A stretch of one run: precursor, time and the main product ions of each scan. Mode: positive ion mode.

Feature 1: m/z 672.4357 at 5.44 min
m/z,intensity
672.435,100
670.523,1
670.458,4
670.362,1
669.955,8
669.511,2
669.442,1
661.948,1
661.439,1
508.418,1
459.274,1
388.286,1
377.215,1
309.187,1
298.171,1
232.128,1
221.137,1
188.100,1
178.118,1
177.112,2
166.086,1
144.075,1
133.084,3
131.065,1
89.054,1

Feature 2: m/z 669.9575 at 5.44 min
m/z,intensity
669.959,100
667.963,10
667.489,20
667.423,9
667.388,8
666.442,5
662.444,12
661.943,7
661.443,17
659.466,7
633.602,6
403.266,5
377.222,6
333.193,5
322.743,5
320.184,7
309.190,6
269.277,6
254.143,11
221.136,7
219.116,6
188.102,8
177.112,28
166.088,8
133.084,32
97.097,6
89.056,21
87.040,7

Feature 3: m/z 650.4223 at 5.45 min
m/z,intensity
650.422,100
648.467,10
647.942,8
647.470,18
647.344,1
640.437,1
639.932,2
639.434,2
527.802,1
338.109,1
337.106,5
265.170,1
232.129,1
221.138,1
199.123,1
188.101,1
177.109,2
166.088,2
144.077,1
133.083,3
89.055,2
85.098,1

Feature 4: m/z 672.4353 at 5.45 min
m/z,intensity
672.435,100
670.510,2
670.458,7
670.371,1
669.958,8
669.519,2
669.432,2
668.483,1
661.947,1
661.432,1
650.881,1
455.335,1
391.193,1
357.345,1
269.289,1
243.152,1
232.128,1
221.142,1
210.102,1
177.111,2
166.088,2
145.077,1
144.075,2
134.090,1
133.084,3
124.077,1
89.055,2
85.097,1

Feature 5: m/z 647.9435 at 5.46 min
m/z,intensity
647.942,100
645.432,32
645.388,10
644.919,8
644.480,7
639.929,44
639.431,35
527.807,8
377.205,10
357.344,8
338.113,15
337.106,72
300.231,9
289.165,8
276.156,11
265.162,12
254.142,10
243.151,8
232.126,14
221.134,19
210.115,8
188.104,18
177.111,34
166.086,12
135.096,8
133.082,40
124.078,8
89.055,32

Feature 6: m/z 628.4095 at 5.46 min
m/z,intensity
628.409,100
626.493,1
626.433,6
625.931,7
625.497,1
625.419,1
618.419,1
617.922,2
617.422,1
505.289,1
344.251,1
333.189,1
300.232,1
221.138,1
188.103,1
178.116,1
177.110,2
166.092,1
144.076,1
133.084,2
89.056,1

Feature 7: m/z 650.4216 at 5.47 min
m/z,intensity
650.421,100
648.469,22
648.345,2
647.940,6
647.472,55
647.339,2
338.106,2
337.105,20
276.157,2
177.111,2
166.089,2
89.055,3

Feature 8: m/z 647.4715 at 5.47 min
m/z,intensity
647.470,100
645.467,4
645.421,5
644.452,5
639.915,2
639.424,6
615.432,2
606.893,2
529.397,2
505.789,2
442.348,2
427.250,2
421.240,2
403.283,2
388.280,2
338.105,2
337.104,23
320.176,2
292.239,2
283.175,2
254.140,3
210.115,3
188.101,5
177.111,4
167.112,2
160.107,2
144.077,2
133.084,6

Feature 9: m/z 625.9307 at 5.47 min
m/z,intensity
625.933,10
624.032,17
623.031,100
622.028,43
617.913,4
617.417,4
541.007,4
540.006,5
177.110,3
166.089,4
133.083,5
89.055,4

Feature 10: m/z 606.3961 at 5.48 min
m/z,intensity
606.396,100
604.446,10
603.920,5
603.444,27
603.308,1
596.409,1
595.906,1
595.406,2
133.084,2
89.056,1

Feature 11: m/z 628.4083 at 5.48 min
m/z,intensity
628.408,100
626.503,1
626.432,3
626.377,2
626.311,1
625.933,6
625.876,1
625.440,1
625.029,1
617.920,1
617.429,1
613.341,1
573.426,1
545.396,1
457.333,1
421.253,1
343.181,1
317.174,1
267.179,1
254.144,1
233.168,1
210.123,1
166.088,2
144.076,1
117.087,2
108.079,1
89.057,1
87.040,1

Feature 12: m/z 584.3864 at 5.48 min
m/z,intensity
584.382,100
582.402,2
581.903,2
581.375,1
573.891,1
573.390,1
558.022,1
502.381,1
501.378,2
461.267,1
377.219,1
313.316,1
298.168,1
243.151,1
221.139,1
210.119,1
199.123,1
188.103,1
177.112,3
166.090,1
146.093,1
144.075,1
133.083,3
117.087,1
89.056,3
80.051,1

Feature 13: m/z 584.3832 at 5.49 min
m/z,intensity
584.382,100
582.406,4
582.362,1
581.904,4
581.411,1
573.890,2
573.393,2
502.378,1
501.377,2
461.268,1
265.162,1
254.141,1
210.115,1
188.101,1
177.111,2
166.089,1
133.084,1
89.056,2

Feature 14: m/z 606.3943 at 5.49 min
m/z,intensity
606.396,100
604.450,9
604.377,2
604.320,11
603.911,7
603.441,20
603.312,19
603.240,1
581.336,1
575.365,1
544.335,1
535.331,1
515.375,1
364.182,1
344.761,2
344.268,1
342.194,1
333.276,1
309.273,2
305.171,1
300.237,2
276.154,1
254.149,2
188.101,4
166.090,2
144.078,2
133.079,3
89.050,1

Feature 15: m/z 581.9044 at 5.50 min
m/z,intensity
581.903,90
580.402,40
580.357,13
579.453,26
579.387,100
573.896,49
573.399,46
569.308,12
568.492,11
529.869,14
523.353,14
502.384,24
501.377,71
471.339,11
419.229,12
337.107,13
320.181,12
282.279,12
254.145,14
232.131,24
210.117,32
177.106,32
168.109,12
167.097,15
166.087,23
133.083,53
89.055,38
85.100,20

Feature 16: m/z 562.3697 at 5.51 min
m/z,intensity
562.369,100
560.401,3
559.896,3
559.415,6
551.884,1
551.379,2
439.755,1
439.254,1
409.259,1
298.139,3
267.156,3
266.146,2
265.253,1
254.143,1
251.123,3
249.146,1
245.140,1
227.127,1
208.137,2
207.135,10
207.098,3
188.102,1
166.089,1
165.086,1
155.099,1
144.077,1
133.081,1
89.055,2

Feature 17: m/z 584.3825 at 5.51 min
m/z,intensity
584.382,100
582.562,1
582.469,2
582.415,3
581.903,6
581.426,2
581.362,3
581.314,2
580.937,1
569.332,2
565.410,1
558.021,6
545.338,2
539.398,1
507.258,2
502.349,2
501.382,4
482.253,1
439.755,1
397.373,1
320.678,1
298.165,1
210.113,2
188.103,2
177.104,2
166.087,4
133.085,2
89.056,2

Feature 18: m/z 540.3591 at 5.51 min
m/z,intensity
540.356,100
538.381,1
537.368,1
530.368,1
529.363,1
426.230,1
340.326,1
283.176,1
221.135,1
199.129,1
177.107,2
168.105,1
166.090,1
155.096,1
144.073,1
134.087,1
133.082,2
124.079,1
117.086,1
89.056,3

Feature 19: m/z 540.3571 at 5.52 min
m/z,intensity
540.357,100
538.383,3
538.337,1
537.878,2
537.394,1
537.350,1
529.866,1
529.364,2
498.254,1
497.287,1
417.237,1
254.144,2
221.137,1
210.111,1
188.103,1
177.112,1
166.087,1
144.074,1
133.085,1
117.087,1
89.056,2
85.095,1

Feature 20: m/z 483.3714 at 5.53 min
m/z,intensity
483.375,77
481.352,100
227.132,5
125.090,4

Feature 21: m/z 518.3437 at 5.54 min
m/z,intensity
518.343,100
516.359,2
515.879,2
515.372,2
515.337,1
507.859,1
507.350,2
395.224,1
344.248,1
309.276,1
254.144,1
210.116,1
188.105,1
177.113,1
166.086,1
144.075,1
133.084,1
89.054,1

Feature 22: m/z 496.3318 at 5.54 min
m/z,intensity
496.331,100
494.563,3
494.346,1
493.346,2
486.346,1
485.828,1
485.349,2
479.346,1
477.326,1
457.365,1
439.326,1
373.213,1
333.191,1
283.172,1
265.169,1
249.220,1
232.130,1
221.138,1
205.087,1
188.103,1
178.117,1
177.114,2
166.097,1
133.086,2
117.092,1
102.062,1
89.054,3
85.098,1

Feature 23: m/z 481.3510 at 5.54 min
m/z,intensity
481.351,100
479.357,4
478.369,4
474.838,1
464.363,2
463.263,2
462.337,2
424.331,2
341.219,1
309.195,2
294.134,1
293.243,1
259.191,1
225.248,2
225.102,2
211.151,2
209.020,1
207.140,1
197.084,1
189.118,2
188.095,2
177.087,2
171.101,3
165.072,2
143.067,1
133.084,7
127.035,1
89.055,2

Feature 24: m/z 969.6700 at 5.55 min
m/z,intensity
969.668,100
967.712,2
967.587,1
966.679,3
965.724,3
965.636,1
813.521,1
716.856,1
710.471,1
648.723,1
617.489,1
617.365,1
543.374,1
520.336,1
497.371,1
497.278,1
495.350,1
467.291,1
382.224,1
337.163,1
283.166,1
279.102,1
193.121,1
177.107,1
175.126,1
175.093,1

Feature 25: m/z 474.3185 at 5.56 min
m/z,intensity
474.318,100
472.356,1
471.356,4
471.312,2
457.377,1
456.378,3
456.337,1
455.369,9
437.237,2
420.237,1
419.235,18
364.178,5
363.174,27
313.275,7
309.267,1
308.106,1
307.110,11
251.045,9
221.142,1
217.145,5
215.179,1
195.169,1
177.118,2
166.092,1
143.106,2
133.082,6
95.082,2
89.056,6

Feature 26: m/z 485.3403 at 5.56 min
m/z,intensity
485.342,25
483.451,6
483.381,100
482.363,24
482.250,7
465.351,7
441.383,6
423.380,7
353.247,6
278.283,5
269.228,5
251.129,6
244.142,6
241.196,6
207.133,5
197.122,6
188.106,6
177.078,6
175.087,6
166.089,19
166.068,6
144.076,17
133.085,24
128.062,6
109.092,5
89.055,6
87.040,6
85.086,6

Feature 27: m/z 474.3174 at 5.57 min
m/z,intensity
474.318,100
472.349,3
471.341,2
456.372,4
455.371,15
454.350,1
426.339,1
420.235,4
419.233,17
365.176,2
364.171,5
363.173,30
351.202,2
315.282,2
314.278,4
313.276,8
308.110,2
307.111,13
251.049,6
223.169,2
217.143,5
210.118,2
188.102,2
149.057,1
133.089,2
125.092,1
89.054,2
83.080,1

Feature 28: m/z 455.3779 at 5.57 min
m/z,intensity
453.350,23
453.307,60
453.268,5
453.095,6
452.807,100
452.301,52
439.369,7
437.332,9
437.259,5
435.328,24
427.352,6
395.368,6
395.292,9
393.323,5
389.287,8
312.895,5
265.257,5
249.186,6
231.214,9
205.157,9
191.180,19
177.167,5
172.098,5
157.101,5
133.085,18
97.095,6
85.096,4
81.065,6

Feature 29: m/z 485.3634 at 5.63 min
m/z,intensity
485.364,100
483.380,24
482.405,8
482.359,24
471.185,6
469.338,7
465.333,6
426.337,6
401.301,6
399.287,8
378.231,6
353.235,6
349.302,6
339.305,7
337.106,9
289.184,7
284.152,7
263.240,7
255.235,6
238.847,6
227.142,7
209.116,13
172.128,8
163.105,6
141.126,8
137.087,8
121.096,8
113.090,7

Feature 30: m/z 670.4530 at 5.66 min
m/z,intensity
670.454,100
668.463,9
668.408,4
668.126,6
667.785,6
667.567,3
667.510,6
667.444,17
585.999,3
543.233,3
507.421,7
455.325,3
451.346,3
417.243,3
411.053,3
409.342,3
369.183,3
347.219,3
346.156,3
339.235,4
333.170,3
325.188,3
311.266,4
279.188,3
261.154,3
182.125,3
178.997,3
157.104,3

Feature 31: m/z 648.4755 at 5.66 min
m/z,intensity
646.461,4
646.410,7
645.912,3
645.661,4
645.459,10
476.331,3
425.310,6
413.369,7
351.213,4
349.256,10
338.111,24
337.106,100
309.169,4
262.192,6
233.174,20
232.128,4
224.167,6
207.102,3
204.154,10
175.132,35
166.128,12
163.146,4
157.120,5
137.105,7
118.079,3
117.088,21
115.073,7
108.083,5

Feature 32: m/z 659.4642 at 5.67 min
m/z,intensity
659.467,38
657.490,99
657.425,69
656.750,45
656.479,50
656.410,74
656.074,41
640.443,30
639.446,64
563.374,44
505.335,40
469.356,52
447.302,43
401.213,100
389.254,54
383.206,73
302.206,32
244.164,48
233.175,55
227.124,47
215.144,73
213.111,37
206.144,50
186.123,74
175.135,89
157.104,71
117.088,49
87.040,43

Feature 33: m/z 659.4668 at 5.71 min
m/z,intensity
659.463,30
657.491,100
656.487,10
656.448,9
621.423,13
563.374,11
505.335,15
447.290,11
409.273,9
389.252,13
371.245,9
302.205,12
273.189,23
244.163,23
243.158,15
233.174,23
215.144,38
214.137,18
186.123,74
185.114,39
175.131,19
157.102,32
156.092,13
117.089,68
115.073,33
101.093,19
99.076,23
81.026,40

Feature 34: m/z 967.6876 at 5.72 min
m/z,intensity
967.688,100
965.662,2
965.519,1
964.738,2
964.609,1
964.538,1
963.723,1
963.634,1
963.564,1
915.490,1
885.556,1
885.074,2
657.882,1
495.350,1
493.374,1
493.353,1
263.714,1
262.198,1
251.189,1
233.169,1
229.146,1
195.151,1
175.132,1
173.151,1
166.125,1
108.083,1
95.081,1
87.039,1

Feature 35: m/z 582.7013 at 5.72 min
m/z,intensity
582.701,100
581.181,5
581.060,5
580.571,5
580.497,4
580.433,10
579.420,13
563.426,6
561.361,5
558.015,8
549.366,4
515.125,4
509.385,5
451.342,5
411.293,5
391.185,6
365.131,4
336.766,5
264.202,5
235.797,7
213.169,4
203.130,5
177.109,8
166.092,4
165.083,4
165.053,4
144.075,4
133.081,6

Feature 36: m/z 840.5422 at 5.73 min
m/z,intensity
840.539,100
838.676,2
838.571,7
838.074,8
837.657,2
837.592,5
837.560,5
837.496,2
836.603,5
808.535,2
713.576,2
677.204,2
531.425,2
531.371,2
529.388,2
497.357,2
481.334,2
422.005,2
385.380,2
383.329,2
358.291,2
287.684,2
265.184,2
237.133,2
214.086,2
210.115,3
163.151,2
117.088,5

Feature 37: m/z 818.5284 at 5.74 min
m/z,intensity
818.531,100
816.563,13
816.053,7
815.571,4
814.585,2
814.553,2
808.039,2
795.727,2
786.521,2
713.555,1
695.988,1
641.460,1
557.451,2
554.867,1
505.353,6
439.198,1
387.249,2
379.155,2
347.152,2
337.112,1
325.224,2
314.254,2
309.191,2
267.031,2
176.989,1
155.105,1
133.082,4
111.077,1

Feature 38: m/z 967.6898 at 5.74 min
m/z,intensity
967.690,100
965.758,1
965.642,3
964.600,1
963.674,1
840.530,1
824.590,2
797.016,2
533.382,1
531.349,1
507.363,1
485.194,1
483.351,1
459.321,2
457.403,1
405.304,1
378.284,1
349.259,2
315.194,1
276.204,1
257.095,1
243.179,1
233.174,3
231.167,1
218.198,1
218.018,2
175.130,1
166.126,1

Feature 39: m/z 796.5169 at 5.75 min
m/z,intensity
796.516,100
794.535,11
794.456,1
794.034,6
793.577,1
793.535,1
793.474,2
792.526,1
785.508,1
775.498,1
659.886,1
600.485,1
485.342,1
469.376,1
467.356,1
459.319,1
438.772,1
421.358,1
365.135,3
338.110,1
337.106,2
262.192,2
239.152,1
177.110,3
175.138,1
166.090,3
133.085,2
89.053,2

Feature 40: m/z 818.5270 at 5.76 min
m/z,intensity
818.529,100
816.549,16
816.030,8
815.568,11
815.501,4
815.417,4
814.570,5
798.634,3
752.508,4
736.100,4
561.408,6
541.415,4
508.419,4
505.312,4
477.454,4
459.329,4
355.072,6
345.240,4
339.227,3
337.104,4
289.054,4
276.166,3
232.127,4
223.124,3
144.072,3
134.095,4
127.145,5
115.087,4

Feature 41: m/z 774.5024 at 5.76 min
m/z,intensity
774.503,100
772.529,10
772.087,1
772.018,8
771.675,1
771.530,2
770.675,1
770.593,1
764.020,1
763.506,2
741.995,1
573.353,1
465.338,1
459.322,1
380.285,1
365.145,1
337.107,1
297.316,1
245.190,1
232.138,1
221.140,1
217.106,1
188.100,1
177.110,1
166.087,1
144.072,1
133.081,1
89.056,1

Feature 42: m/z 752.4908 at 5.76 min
m/z,intensity
752.489,100
750.507,6
750.014,7
749.490,1
749.416,1
733.483,1
702.708,1
621.343,1
491.421,1
377.210,1
359.210,1
341.343,1
309.189,1
287.187,1
254.140,2
237.132,1
221.138,2
197.138,1
188.114,1
177.111,2
166.089,1
161.114,1
144.075,1
133.084,6
131.066,1
124.080,1
102.063,1
89.057,1

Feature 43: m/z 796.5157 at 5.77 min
m/z,intensity
796.515,100
794.540,17
794.049,7
793.550,11
792.549,10
780.967,4
765.968,3
764.010,3
752.990,4
752.489,6
713.502,4
634.136,4
619.585,3
510.380,3
483.380,4
455.360,3
419.340,4
415.157,3
365.146,6
337.105,14
336.256,3
282.139,3
263.160,3
184.074,5
166.094,4
144.078,4
117.092,3
108.085,3

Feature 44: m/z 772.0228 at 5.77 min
m/z,intensity
772.023,100
769.665,18
769.563,49
769.520,37
769.430,22
768.523,15
768.453,23
768.003,16
763.494,26
759.395,29
742.510,26
742.024,21
506.422,16
423.363,16
311.190,14
271.199,15
261.193,14
249.098,27
243.110,17
232.129,19
221.138,21
217.184,19
210.109,25
199.091,23
177.111,24
144.076,27
133.085,38
89.054,18

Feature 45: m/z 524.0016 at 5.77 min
m/z,intensity
524.000,100
522.391,9
521.380,18
507.422,8
485.365,13
482.370,7
480.344,10
467.354,6
445.365,9
444.485,8
429.149,7
421.315,10
415.252,6
409.362,6
353.258,6
295.230,5
277.215,11
267.261,7
237.104,6
230.174,6
227.123,5
212.210,7
193.123,7
166.085,5
161.122,6
153.086,9
127.109,5
89.055,5

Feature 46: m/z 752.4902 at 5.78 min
m/z,intensity
752.491,100
750.511,6
750.011,4
749.535,1
749.420,1
741.990,1
741.499,1
719.490,1
708.484,1
701.401,1
663.899,1
604.397,1
338.119,1
337.105,1
298.167,1
254.143,1
221.141,1
190.124,1
177.111,1
133.082,1
127.145,1
89.057,1
85.095,1

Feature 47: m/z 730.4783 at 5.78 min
m/z,intensity
730.476,100
728.496,5
727.994,7
727.526,1
727.458,1
720.488,1
720.009,1
719.966,1
421.238,1
401.240,1
369.298,1
337.239,1
336.255,1
325.766,1
267.153,1
243.155,1
210.117,1
199.130,1
177.110,1
166.085,1
133.083,3
97.094,1
89.056,1
85.093,1

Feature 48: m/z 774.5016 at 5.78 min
m/z,intensity
774.499,100
772.577,5
772.514,17
772.017,10
771.664,3
771.609,5
771.549,6
771.517,6
770.570,5
770.528,4
741.489,8
733.445,3
730.979,4
730.471,4
725.646,3
708.469,4
338.105,3
337.109,9
336.255,3
271.022,3
262.251,5
221.137,3
217.192,3
201.113,3
191.087,3
177.111,7
166.090,7
151.117,3

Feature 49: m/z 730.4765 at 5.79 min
m/z,intensity
730.476,100
728.632,1
728.502,5
728.002,6
727.497,1
719.976,1
719.488,1
697.970,1
401.316,1
380.282,1
314.243,1
265.165,1
254.143,1
232.127,1
221.132,1
217.106,1
210.115,1
188.103,1
177.112,2
166.090,1
144.075,1
133.085,1
131.066,1
89.054,1

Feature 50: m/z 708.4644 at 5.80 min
m/z,intensity
708.463,100
706.485,7
705.985,6
705.452,1
697.969,1
697.473,1
365.135,2
276.157,1
188.102,1
177.110,1
166.091,1
133.082,1
117.086,1
89.056,2

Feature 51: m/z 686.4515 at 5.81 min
m/z,intensity
686.449,100
684.478,5
683.975,7
683.487,1
679.460,1
675.956,1
675.454,2
505.343,1
389.251,1
302.205,1
273.697,1
273.188,1
265.166,1
244.165,2
243.155,1
233.174,1
215.144,2
199.126,1
188.105,1
186.123,3
177.111,3
175.132,2
155.100,1
133.083,3
117.087,1
101.093,1
89.057,2
87.039,1

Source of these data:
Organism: Homo sapiens
Acquired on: maXis
Study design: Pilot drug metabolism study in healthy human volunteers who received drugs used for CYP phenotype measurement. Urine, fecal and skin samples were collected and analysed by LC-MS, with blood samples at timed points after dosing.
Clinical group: healthy
Material: skin
Data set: DrugMetabolism
Tags: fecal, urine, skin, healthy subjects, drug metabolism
